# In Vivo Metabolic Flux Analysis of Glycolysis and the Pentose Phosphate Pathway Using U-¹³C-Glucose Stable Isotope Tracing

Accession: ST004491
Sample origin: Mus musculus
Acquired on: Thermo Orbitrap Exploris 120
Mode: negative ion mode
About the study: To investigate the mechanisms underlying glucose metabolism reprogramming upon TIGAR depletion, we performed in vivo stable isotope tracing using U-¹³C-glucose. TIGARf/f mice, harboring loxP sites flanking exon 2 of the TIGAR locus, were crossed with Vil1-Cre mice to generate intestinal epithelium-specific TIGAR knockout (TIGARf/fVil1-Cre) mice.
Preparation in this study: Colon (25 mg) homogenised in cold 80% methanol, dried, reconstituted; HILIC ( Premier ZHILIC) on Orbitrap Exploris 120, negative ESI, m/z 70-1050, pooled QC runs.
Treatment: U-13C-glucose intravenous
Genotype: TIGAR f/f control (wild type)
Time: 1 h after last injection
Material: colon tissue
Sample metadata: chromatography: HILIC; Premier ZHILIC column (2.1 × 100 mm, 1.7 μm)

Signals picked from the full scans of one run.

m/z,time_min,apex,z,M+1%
227.961,5.18,3.6e5,-,-
168.028,5.18,3.5e5,-,-
168.989,5.18,3.2e5,-,-
298.130,5.18,3.0e5,-,-
139.981,5.18,2.8e5,-,-
209.155,5.18,2.7e5,-,-
170.952,5.18,1.9e5,-,-
366.865,5.18,1.8e5,-,-
556.961,5.18,1.7e5,-,-
407.012,5.19,1.5e6,-,-
129.019,5.19,1.3e6,-,-
147.030,5.19,1.3e6,-,-
245.971,5.19,1.1e6,1,26
165.960,5.19,7.9e5,1,17
958.129,5.19,6.3e5,1,39
298.024,5.19,4.4e5,-,-
105.066,5.19,3.8e5,-,-
239.077,5.19,3.2e5,-,-
540.987,5.19,3.2e5,-,-
248.929,5.19,3.0e5,-,-
422.986,5.19,2.9e5,-,-
504.964,5.19,2.7e5,-,-
181.976,5.19,2.5e5,-,-
147.043,5.19,2.3e5,-,-
337.063,5.19,2.2e5,-,-
331.046,5.19,2.2e5,-,-
118.999,5.19,1.9e5,-,-
426.987,5.19,1.3e6,-,-
165.040,5.19,1.2e6,-,-
719.014,5.19,4.7e5,-,-
351.015,5.19,4.5e5,-,-
795.198,5.19,4.2e5,-,-
265.148,5.19,4.1e5,-,-
189.021,5.19,2.4e5,-,-
92.034,5.19,2.1e5,-,-
587.037,5.19,1.7e5,-,-
442.073,5.20,1.4e6,1,40
936.147,5.20,1.2e6,1,35
703.040,5.20,5.1e5,-,-
464.055,5.20,3.7e5,-,-
541.118,5.20,3.5e5,-,-
184.971,5.20,3.1e5,-,-
578.124,5.20,3.1e5,-,-
113.015,5.20,3.1e5,-,-
641.091,5.20,2.5e5,-,-
316.015,5.20,1.8e5,-,-
974.103,5.20,1.8e5,-,-
592.022,5.20,1.7e5,-,-
192.023,5.20,1.3e6,-,-
241.012,5.20,9.5e5,-,-
193.026,5.20,7.5e5,-,-
112.012,5.20,6.1e5,-,-
458.047,5.20,6.0e5,-,-
408.976,5.20,5.3e5,-,-
738.101,5.20,3.6e5,-,-
450.941,5.20,3.2e5,-,-
333.005,5.20,2.3e5,-,-
273.344,5.20,2.2e5,-,-
754.075,5.20,1.7e5,-,-
620.101,5.21,1.1e6,1,27
173.009,5.21,6.0e5,1,18
158.939,5.21,4.5e5,-,-
473.051,5.21,3.3e5,-,-
606.900,5.21,2.4e5,-,-
681.058,5.21,2.1e5,-,-
272.735,5.21,1.7e5,-,-
865.092,5.21,1.0e6,1,26
134.037,5.21,6.4e5,-,-
859.084,5.21,6.3e5,1,35
602.104,5.21,2.4e5,-,-
194.030,5.21,2.3e5,-,-
589.040,5.21,2.2e5,-,-
642.083,5.21,2.0e5,-,-
336.942,5.21,1.7e5,-,-
368.999,5.21,1.7e5,-,-
881.067,5.21,8.0e5,1,22
201.071,5.21,7.8e5,-,-
724.085,5.22,3.3e5,-,-
209.030,5.22,2.2e5,-,-
355.041,5.22,2.1e5,-,-
71.014,5.22,6.9e5,-,-
444.031,5.22,5.4e5,-,-
114.020,5.22,4.9e5,-,-
75.009,5.22,4.3e5,-,-
450.039,5.22,3.5e5,-,-
135.040,5.22,3.4e5,-,-
608.150,5.22,3.3e5,-,-
90.047,5.22,2.5e5,-,-
777.207,5.22,2.1e5,-,-
366.865,5.23,1.9e5,-,-
272.089,5.23,1.7e5,-,-
115.921,5.23,9.1e5,-,-
231.062,5.23,7.8e5,1,17
99.926,5.23,3.1e5,-,-
84.939,5.23,2.7e5,-,-
302.069,5.23,2.2e5,-,-
261.073,5.24,1.1e6,1,16
143.976,5.24,9.2e5,1,13
125.965,5.24,8.9e5,1,16
89.044,5.24,7.7e5,-,-
